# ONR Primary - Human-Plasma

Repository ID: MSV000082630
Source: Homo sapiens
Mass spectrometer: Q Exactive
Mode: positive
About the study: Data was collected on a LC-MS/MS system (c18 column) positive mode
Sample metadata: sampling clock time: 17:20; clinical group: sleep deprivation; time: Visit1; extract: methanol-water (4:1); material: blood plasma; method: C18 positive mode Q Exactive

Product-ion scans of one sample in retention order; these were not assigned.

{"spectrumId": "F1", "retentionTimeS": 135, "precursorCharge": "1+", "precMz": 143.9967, "ms2": [[84.9597, 100], [122.0191, 70], [120.0234, 67], [97.0074, 23], [102.9701, 21], [120.9807, 11], [78.9972, 5]]}

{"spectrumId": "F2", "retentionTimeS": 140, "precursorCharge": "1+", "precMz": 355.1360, "ms2": [[355.1360, 100], [190.1225, 27], [165.1747, 5], [96.8530, 5]]}

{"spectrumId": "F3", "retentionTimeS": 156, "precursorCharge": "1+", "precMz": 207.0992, "ms2": [[207.0989, 100], [84.9597, 95], [143.9967, 31], [102.9702, 21], [125.9860, 6], [120.9805, 6]]}

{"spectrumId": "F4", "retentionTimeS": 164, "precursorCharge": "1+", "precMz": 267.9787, "ms2": [[225.9681, 100], [117.0571, 39], [267.9790, 35], [143.0730, 27], [169.0524, 4]]}

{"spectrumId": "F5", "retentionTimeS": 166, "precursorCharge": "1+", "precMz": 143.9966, "ms2": [[84.9597, 100], [122.0191, 86], [120.0234, 72], [97.0075, 25], [102.9702, 25], [120.9807, 14], [102.0127, 5], [88.0230, 5], [78.9970, 4]]}

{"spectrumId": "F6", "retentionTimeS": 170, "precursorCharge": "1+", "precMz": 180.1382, "ms2": [[180.1379, 100], [56.9652, 63], [116.0019, 30], [97.9911, 26], [134.0122, 21], [116.9718, 12], [166.0773, 9], [140.0672, 3], [139.9878, 3]]}

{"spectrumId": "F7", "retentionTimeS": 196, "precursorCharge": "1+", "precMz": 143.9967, "ms2": [[122.0191, 100], [84.9597, 99], [120.0234, 64], [97.0076, 28], [79.0179, 22], [102.9701, 21], [120.9807, 12], [88.0230, 7], [60.9580, 6], [78.9970, 5], [102.0130, 5]]}

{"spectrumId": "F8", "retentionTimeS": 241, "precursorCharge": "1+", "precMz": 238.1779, "ms2": [[238.1772, 100], [69.0451, 36], [205.9502, 5], [159.2082, 4], [168.9931, 4]]}

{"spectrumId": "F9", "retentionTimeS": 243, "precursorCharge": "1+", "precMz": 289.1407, "ms2": [[289.1404, 100], [90.9764, 51], [160.0210, 11], [242.9074, 8], [254.9684, 5], [162.0134, 5], [59.9075, 5]]}

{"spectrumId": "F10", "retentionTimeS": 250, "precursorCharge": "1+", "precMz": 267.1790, "ms2": [[267.1786, 100], [207.1465, 26], [83.0216, 16], [84.0805, 1]]}

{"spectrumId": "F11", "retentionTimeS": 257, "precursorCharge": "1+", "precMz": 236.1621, "ms2": [[218.1901, 100], [236.1620, 65], [93.0702, 8]]}

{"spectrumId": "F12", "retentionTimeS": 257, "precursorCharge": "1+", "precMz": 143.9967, "ms2": [[122.0191, 100], [84.9597, 87], [120.0234, 47], [79.0179, 29], [97.0076, 22], [88.0232, 21], [102.9701, 17], [121.9661, 12], [60.9581, 12], [120.9804, 11], [56.9652, 7]]}

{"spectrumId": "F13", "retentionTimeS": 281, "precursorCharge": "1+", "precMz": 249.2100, "ms2": [[105.2725, 100], [165.4184, 98], [81.5517, 97], [157.7264, 97], [123.1456, 87], [59.1674, 84], [95.0855, 83], [64.5820, 79], [59.6149, 72]]}

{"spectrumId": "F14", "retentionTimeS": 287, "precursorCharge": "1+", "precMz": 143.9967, "ms2": [[121.9659, 100], [122.0191, 98], [84.9597, 80], [79.0180, 42], [88.0232, 35], [120.0234, 31], [102.9704, 20], [97.0074, 16], [62.9294, 15], [60.9579, 13], [120.9805, 10], [103.9553, 10], [120.9649, 4]]}

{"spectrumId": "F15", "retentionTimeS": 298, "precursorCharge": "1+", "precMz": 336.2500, "ms2": [[336.2519, 100], [304.2255, 26], [105.0698, 26], [258.1540, 9], [80.9479, 7], [167.2170, 6]]}

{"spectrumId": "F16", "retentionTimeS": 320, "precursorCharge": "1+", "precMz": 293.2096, "ms2": [[160.0603, 100], [132.0652, 64], [293.2081, 24], [83.0858, 7], [56.9660, 5]]}

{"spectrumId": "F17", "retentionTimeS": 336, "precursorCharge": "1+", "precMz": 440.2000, "ms2": [[440.2014, 100], [202.9424, 14], [375.3623, 13], [395.9126, 12], [162.0191, 12], [104.0714, 11], [88.0610, 11], [95.8928, 10]]}

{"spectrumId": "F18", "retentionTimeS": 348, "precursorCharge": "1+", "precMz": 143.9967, "ms2": [[79.0180, 100], [121.9660, 96], [88.0231, 77], [84.9597, 54], [122.0191, 45], [56.9653, 19], [70.0127, 16], [62.9295, 15], [120.0234, 14], [102.9703, 12], [103.9554, 11], [120.9648, 9], [60.9580, 9], [97.0076, 4], [120.9807, 4]]}

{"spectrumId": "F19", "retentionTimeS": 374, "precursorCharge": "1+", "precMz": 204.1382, "ms2": [[113.9635, 100], [204.1383, 81], [131.9740, 53], [154.9898, 11], [72.9374, 9]]}

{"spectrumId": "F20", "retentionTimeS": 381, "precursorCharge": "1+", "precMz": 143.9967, "ms2": [[79.0180, 100], [88.0231, 69], [121.9660, 48], [70.0128, 14], [84.9597, 14], [56.9652, 11], [62.9294, 11], [122.0191, 10], [103.9554, 5], [120.9647, 5], [97.0284, 4], [60.9580, 4]]}

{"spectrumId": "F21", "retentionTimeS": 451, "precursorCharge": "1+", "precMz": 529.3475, "ms2": [[361.2325, 100], [529.3492, 14], [231.0963, 11], [323.0179, 8]]}

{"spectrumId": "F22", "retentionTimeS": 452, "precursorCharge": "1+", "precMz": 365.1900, "ms2": [[319.1563, 100], [301.1458, 99], [281.1193, 32], [299.1290, 30], [279.1035, 23], [297.1139, 9], [283.1349, 9], [72.9375, 7], [320.1600, 6], [337.1643, 6], [208.0692, 4], [282.1193, 4], [90.9477, 4]]}

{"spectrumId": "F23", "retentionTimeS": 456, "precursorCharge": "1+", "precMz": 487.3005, "ms2": [[375.1722, 100], [319.1085, 48], [263.0464, 39], [57.0703, 30], [451.3017, 24], [431.2340, 15], [376.1740, 10]]}

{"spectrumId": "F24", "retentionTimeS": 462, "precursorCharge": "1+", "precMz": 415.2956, "ms2": [[376.3185, 100], [377.3225, 71], [119.0854, 20], [378.3254, 19], [379.3277, 5]]}

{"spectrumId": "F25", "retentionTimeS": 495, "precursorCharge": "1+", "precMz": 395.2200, "ms2": [[331.1770, 100], [174.9897, 82], [189.0054, 78], [349.1886, 69], [173.0107, 68], [177.0057, 51], [158.9949, 41], [313.1651, 36], [116.9715, 35], [131.0000, 30], [203.0207, 29], [116.9842, 26], [330.1802, 26], [209.0832, 22], [145.0158, 21], [348.1916, 21], [187.0257, 19], [143.0000, 19], [157.0156, 19], [181.0519, 19], [185.0107, 18], [367.1994, 16], [191.0212, 10], [170.9949, 9], [167.0362, 9], [199.0265, 8], [213.0421, 8], [195.0679, 7], [332.1818, 7], [134.9953, 5], [171.0325, 5], [265.0941, 5], [217.0378, 5], [80.9480, 5], [312.1700, 5], [169.0540, 5]]}

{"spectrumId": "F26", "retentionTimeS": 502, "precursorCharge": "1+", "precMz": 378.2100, "ms2": [[337.1821, 100], [355.1928, 93], [335.1660, 65], [333.1495, 8], [356.1955, 7], [378.2062, 5], [174.1098, 5], [72.9373, 4]]}

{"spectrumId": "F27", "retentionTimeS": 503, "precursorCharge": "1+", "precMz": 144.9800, "ms2": [[121.9660, 100], [62.9294, 23], [103.9553, 10]]}

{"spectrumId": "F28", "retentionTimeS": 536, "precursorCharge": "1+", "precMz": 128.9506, "ms2": [[86.0063, 100], [111.9681, 42], [88.0755, 21], [72.9373, 9], [55.9348, 9], [112.9664, 8], [95.0117, 8], [124.9531, 7], [85.0067, 7], [59.9305, 7], [128.9511, 7], [118.9676, 6], [59.0609, 5], [106.9429, 5]]}

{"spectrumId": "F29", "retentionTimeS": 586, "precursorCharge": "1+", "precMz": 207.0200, "ms2": [[115.9640, 100], [133.9745, 39], [184.0015, 11], [165.9913, 7], [116.9719, 5], [156.9906, 5]]}

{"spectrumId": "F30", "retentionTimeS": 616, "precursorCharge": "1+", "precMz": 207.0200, "ms2": [[115.9640, 100], [133.9745, 33], [184.0009, 11], [116.9718, 6], [165.9910, 5], [156.9906, 5]]}

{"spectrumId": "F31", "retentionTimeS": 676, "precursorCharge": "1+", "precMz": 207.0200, "ms2": [[115.9639, 100], [133.9745, 38], [184.0012, 11], [165.9911, 6]]}

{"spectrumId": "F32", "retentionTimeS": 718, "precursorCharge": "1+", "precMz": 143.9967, "ms2": [[79.0180, 100], [121.9660, 76], [88.0231, 71], [84.9597, 48], [122.0190, 22], [120.9648, 19], [70.0128, 15], [56.9652, 15], [62.9294, 13], [102.9701, 11], [60.9581, 8], [103.9554, 8], [120.0236, 6], [97.0075, 5], [120.9800, 4]]}

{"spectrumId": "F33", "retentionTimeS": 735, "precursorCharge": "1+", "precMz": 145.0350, "ms2": [[122.0190, 100], [121.9660, 23], [84.9597, 12], [97.0076, 8], [62.9294, 6]]}
